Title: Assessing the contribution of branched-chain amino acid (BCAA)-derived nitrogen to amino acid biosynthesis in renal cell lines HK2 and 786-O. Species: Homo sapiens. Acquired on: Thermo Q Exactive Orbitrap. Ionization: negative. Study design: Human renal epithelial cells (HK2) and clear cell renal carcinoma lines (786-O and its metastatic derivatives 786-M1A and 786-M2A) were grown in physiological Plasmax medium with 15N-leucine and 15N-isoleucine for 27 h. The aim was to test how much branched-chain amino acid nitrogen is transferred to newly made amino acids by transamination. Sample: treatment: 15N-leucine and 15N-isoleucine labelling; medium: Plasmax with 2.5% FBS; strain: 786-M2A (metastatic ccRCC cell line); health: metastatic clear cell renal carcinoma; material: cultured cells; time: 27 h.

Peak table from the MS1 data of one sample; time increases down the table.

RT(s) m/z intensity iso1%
713 184.967 1.8e5 -
713 94.030 7.4e4 -
713 155.107 7.1e4 -
713 312.914 7.0e4 -
713 434.842 6.7e4 -
713 176.817 6.6e4 -
713 101.981 5.4e4 -
714 144.975 4.2e5 -
714 156.943 3.8e5 -
714 228.931 3.7e5 -
714 334.896 2.1e5 -
714 262.907 1.9e5 -
714 328.878 1.7e5 -
714 132.868 1.6e5 -
714 166.957 1.2e5 -
714 132.923 1.2e5 -
714 268.924 8.4e4 -
714 219.186 8.1e4 -
714 134.865 7.0e4 -
714 231.027 5.7e4 -
716 188.939 1.5e5 -
717 121.029 8.1e5 -
717 96.969 7.7e5 -
717 105.936 6.9e5 -
717 125.900 3.3e5 -
717 122.967 1.6e5 -
717 394.850 9.7e4 -
717 99.008 5.4e4 -
718 217.991 4.0e5 -
718 154.996 2.6e5 -
718 80.012 2.5e5 -
718 236.987 2.2e5 -
718 134.961 1.2e5 -
718 454.571 1.1e5 44
718 118.918 9.4e4 -
718 127.040 7.8e4 -
718 260.960 7.8e4 -
718 194.988 5.7e4 -
720 194.082 1.0e5 -
720 223.133 8.9e4 -
720 149.060 8.6e4 -
720 180.066 7.1e4 -
720 264.907 6.4e4 -
721 89.024 9.1e5 4
721 289.017 6.3e5 -
721 384.956 2.7e5 12
721 221.182 1.8e5 -
721 224.915 1.2e5 -
721 149.097 1.1e5 -
721 306.979 1.0e5 -
721 211.133 8.0e4 -
721 122.024 7.0e4 -
721 261.108 6.7e4 -
722 331.947 7.6e5 -
722 308.991 5.5e5 -
722 232.939 3.5e5 -
722 215.936 1.9e5 -
722 221.946 9.9e4 -
722 314.964 7.1e4 -
723 275.021 8.9e5 -
723 140.011 5.8e5 -
723 274.025 2.6e5 -
723 456.846 1.0e5 -
723 219.186 7.9e4 -
725 272.947 2.7e5 -
725 125.900 2.3e5 -
725 274.872 2.0e5 -
725 326.988 1.1e5 -
725 554.821 1.1e5 -
725 254.936 9.9e4 -
725 153.092 5.4e4 -
726 238.976 2.5e5 -
727 152.986 2.0e5 -
727 221.059 1.7e5 -
727 237.988 1.2e5 -
727 265.147 1.1e5 -
727 155.071 9.2e4 -
727 216.981 7.3e4 -
727 237.980 7.2e4 -
727 680.786 7.0e4 -
729 176.942 2.2e5 -
729 200.943 8.6e4 -
730 194.929 5.8e4 -
731 259.022 3.7e5 -
731 194.973 2.1e5 -
731 356.999 1.7e5 -
731 238.910 1.6e5 -
731 135.081 1.4e5 -
731 176.959 1.2e5 -
731 212.889 9.9e4 -
732 176.929 2.5e5 -
732 194.916 2.2e5 -
732 330.870 1.8e5 -
732 176.950 1.2e5 -
732 176.910 1.1e5 -
732 194.961 9.8e4 -
732 654.762 9.4e4 -
732 706.811 9.3e4 -
732 156.936 9.2e4 -
732 194.962 8.3e4 -
732 232.902 7.7e4 -
732 194.926 6.4e4 -
734 488.876 4.1e5 -
734 608.835 2.9e5 -
734 172.025 2.1e5 -
734 374.846 1.6e5 -
734 171.847 1.4e5 -
734 316.876 9.3e4 -
734 166.050 9.3e4 -
734 336.876 9.2e4 -
735 152.927 9.1e5 -
735 136.962 8.6e5 -
735 394.845 5.6e5 8
735 610.799 5.1e5 7
735 234.913 3.7e5 -
735 175.946 2.7e5 -
735 534.804 2.5e5 -
735 80.965 2.3e5 -
735 474.811 2.0e5 -
735 454.838 1.5e5 -
735 272.923 1.5e5 -
735 189.051 1.5e5 -
735 586.852 1.4e5 -
735 392.857 1.3e5 -
735 523.997 1.2e5 -
735 294.905 8.5e4 -
735 572.788 8.2e4 -
735 140.976 7.2e4 -
736 180.951 4.7e5 -
736 255.912 2.8e5 -
736 146.024 2.7e5 -
736 308.057 2.5e5 -
736 185.902 2.2e5 -
736 432.856 1.7e5 -
737 445.052 7.4e5 14
737 198.917 6.5e5 -
737 194.953 2.9e5 -
737 256.909 2.1e5 -
737 251.165 1.8e5 -
737 728.793 1.6e5 -
737 436.827 1.3e5 -
737 624.800 1.3e5 -
737 332.890 1.1e5 -
737 189.004 1.1e5 -
737 196.928 1.0e5 -
737 223.028 9.7e4 -
737 611.142 7.6e4 -
739 176.926 4.0e5 -
739 93.001 3.1e5 -
739 352.890 2.3e5 -
739 356.861 2.1e5 -
739 97.973 1.9e5 -
739 194.919 1.8e5 -
739 87.008 1.7e5 -
739 96.942 1.4e5 -
739 526.823 1.3e5 -
739 276.894 1.3e5 -
739 315.879 1.3e5 -
739 256.917 1.0e5 -
739 652.754 9.6e4 -
739 415.845 8.0e4 -
739 412.857 7.2e4 -
739 88.004 7.0e4 -
739 191.128 6.8e4 -
740 98.974 9.3e5 -
740 427.018 4.4e5 -
740 136.949 2.1e5 -
740 296.869 1.7e5 -
740 214.882 1.3e5 -
740 535.035 1.2e5 -
740 312.890 1.1e5 -
740 335.879 1.0e5 -
740 237.902 8.6e4 -
740 454.812 7.8e4 -
740 218.932 7.1e4 -
740 534.779 7.0e4 -
741 194.955 4.3e5 -
741 510.858 4.3e5 -
741 125.097 1.3e5 -
741 219.186 1.1e5 -
741 514.823 8.9e4 -
742 630.817 2.7e5 -
742 632.780 1.6e5 -
744 232.893 3.0e5 -
744 194.958 1.3e5 -
744 266.958 8.0e4 -
745 84.009 7.7e5 -
745 266.967 5.7e5 -
745 135.945 1.3e5 -
745 364.944 1.1e5 -
745 121.066 7.1e4 -
745 281.248 6.9e4 -
745 398.885 6.1e4 -
746 129.092 6.6e5 -
746 282.020 4.2e5 19
746 93.019 1.4e5 -
746 663.023 1.1e5 -
746 338.988 9.0e4 -
746 143.034 7.1e4 -
746 132.946 7.1e4 -
747 685.006 1.7e5 -
747 111.020 1.5e5 -
747 96.996 1.2e5 -
747 403.991 1.1e5 -
747 241.011 9.7e4 -
747 127.040 7.2e4 -
749 96.979 5.3e5 -
749 402.994 3.9e5 -
749 194.975 2.0e5 -
749 428.846 1.0e5 -
749 114.936 9.7e4 -
749 96.950 8.4e4 -
749 139.023 5.9e4 -
750 175.035 4.2e5 -
750 132.030 3.3e5 -
750 587.029 2.3e5 -
750 289.033 1.4e5 -
750 249.170 9.9e4 -
750 86.025 8.7e4 -
750 80.917 6.5e4 -
750 316.876 5.9e4 -
751 96.980 2.9e5 -
751 185.154 1.5e5 -
751 78.956 1.3e5 -
751 114.019 1.2e5 -
751 176.033 1.1e5 -
751 273.012 7.2e4 -
751 686.004 5.1e4 -
752 98.956 6.0e5 -
752 532.840 3.1e5 -
752 156.948 6.3e4 -
752 691.778 6.2e4 -
754 363.124 9.0e4 -
754 289.115 8.2e4 -
754 631.797 6.9e4 -
754 187.900 6.9e4 -
754 638.799 6.4e4 -
754 164.956 5.9e4 -
755 168.981 6.3e5 -
755 220.899 1.0e5 -
755 276.894 9.1e4 -
755 140.071 6.0e4 -
755 582.809 5.5e4 -
755 311.168 5.4e4 -
756 103.999 5.9e5 -
756 170.996 4.8e5 -
756 200.986 1.3e5 -
756 156.005 1.1e5 -
756 112.015 9.2e4 -
756 646.782 7.4e4 -
756 680.787 7.4e4 -
756 222.764 6.5e4 -
756 382.550 6.4e4 -
756 182.996 5.7e4 -
757 136.962 5.1e5 -
757 125.900 2.6e5 -
757 294.871 1.8e5 -
757 149.009 1.6e5 -
757 454.837 1.0e5 -
757 118.998 9.4e4 -
757 201.975 8.0e4 -
757 548.805 7.2e4 -
757 133.087 6.7e4 -
757 404.054 5.8e4 -
757 195.936 5.7e4 -
759 536.067 2.4e5 21
759 95.976 1.0e5 -
759 332.890 8.9e4 -
759 271.999 6.5e4 -
759 137.940 5.1e4 -
760 129.092 6.8e5 -
760 142.050 9.8e4 -
760 130.087 7.2e4 -
760 403.555 6.8e4 -
761 98.956 7.3e5 -
762 434.863 2.6e5 -
762 96.009 2.3e5 -
762 425.080 1.8e5 -
762 97.959 1.4e5 -
762 196.885 1.4e5 -
762 113.061 8.9e4 -
762 219.185 8.4e4 -
762 319.043 7.5e4 -
762 172.142 6.9e4 -
764 194.927 1.6e5 -
764 114.936 7.5e4 -
764 642.788 5.7e4 -
765 652.799 1.5e5 -
765 110.975 7.5e4 -
765 176.928 6.3e4 -
766 259.022 8.7e5 7
766 356.999 2.3e5 -
766 196.932 2.0e5 -
766 116.035 1.2e5 -
766 239.059 1.1e5 -
766 356.989 9.8e4 -
766 212.834 8.3e4 -
767 123.902 7.9e5 -
767 179.884 2.3e5 -
767 276.085 1.2e5 -
767 127.897 1.2e5 -
769 275.088 2.8e5 -
769 554.822 1.7e5 -
769 156.943 1.6e5 -
769 296.819 6.7e4 -
769 224.762 5.3e4 -
770 103.999 6.2e5 -
770 180.899 1.2e5 -
770 219.186 8.9e4 -
770 96.950 7.6e4 -
770 450.828 6.5e4 -
770 434.803 6.3e4 -
770 114.936 6.1e4 -
771 194.900 8.9e5 -
771 742.066 1.0e5 22
771 176.943 8.7e4 -
771 414.804 5.3e4 -
773 129.092 6.6e5 10
773 198.893 5.2e5 10
773 116.928 4.4e5 -
773 125.900 2.9e5 -
773 198.898 2.7e5 -
773 93.019 1.3e5 -
773 176.889 1.2e5 -
773 88.048 1.1e5 -
773 303.083 8.0e4 -
773 264.160 6.8e4 -
773 180.882 6.2e4 -
774 196.866 1.4e5 -
774 576.804 1.0e5 -
774 674.780 7.4e4 -
774 570.787 5.1e4 -
775 138.970 9.2e5 -
776 289.067 1.2e5 -
776 596.779 5.1e4 -
778 336.887 2.0e5 -
778 234.157 8.7e4 -
778 668.764 5.3e4 -
779 121.029 7.7e5 -
779 354.838 4.0e5 17
779 186.964 1.4e5 -
779 151.040 1.4e5 -
779 144.111 1.4e5 -
779 179.019 1.0e5 -
779 403.991 9.2e4 -
779 338.066 7.3e4 -
779 592.769 5.5e4 -
779 387.044 5.1e4 -
780 88.988 5.2e5 -
780 228.920 9.2e4 -
781 402.994 4.7e5 -
781 282.962 4.0e5 -
781 456.846 1.2e5 -
781 176.943 8.4e4 -
781 236.023 7.2e4 -
783 129.019 5.5e5 -
783 85.029 3.0e5 -
783 89.024 2.4e5 -
783 480.981 1.1e5 -
783 370.978 6.3e4 -
784 371.538 6.7e5 37
784 165.040 5.0e5 -
784 744.083 3.4e5 49
784 209.030 2.2e5 -
784 158.009 7.0e4 -
785 284.910 2.3e5 -
785 114.936 8.5e4 -
785 149.060 6.7e4 -
785 196.922 6.2e4 -
786 121.029 7.8e5 -
786 129.092 6.1e5 -
786 588.074 1.7e5 33
786 219.164 9.8e4 -
786 334.839 6.4e4 -
788 154.965 7.2e5 -
788 103.999 5.9e5 -
788 194.927 3.1e5 -
788 196.885 1.9e5 -
788 272.923 6.7e4 -
788 180.981 5.8e4 -
788 159.066 5.8e4 -
788 314.895 5.6e4 -
789 166.974 9.2e5 -
789 116.928 6.4e5 -
789 105.936 6.2e5 -
789 282.952 5.7e5 -
789 85.029 4.6e5 -
789 174.937 3.6e5 -
789 254.903 2.9e5 -
789 252.914 1.1e5 -
789 272.914 1.0e5 -
789 216.919 9.8e4 -
789 527.972 9.2e4 -
789 350.891 6.8e4 -
789 262.962 6.0e4 -
789 116.071 5.6e4 -
789 196.941 5.3e4 -
790 84.009 7.5e5 -
790 129.092 6.5e5 -
790 527.954 5.9e5 42
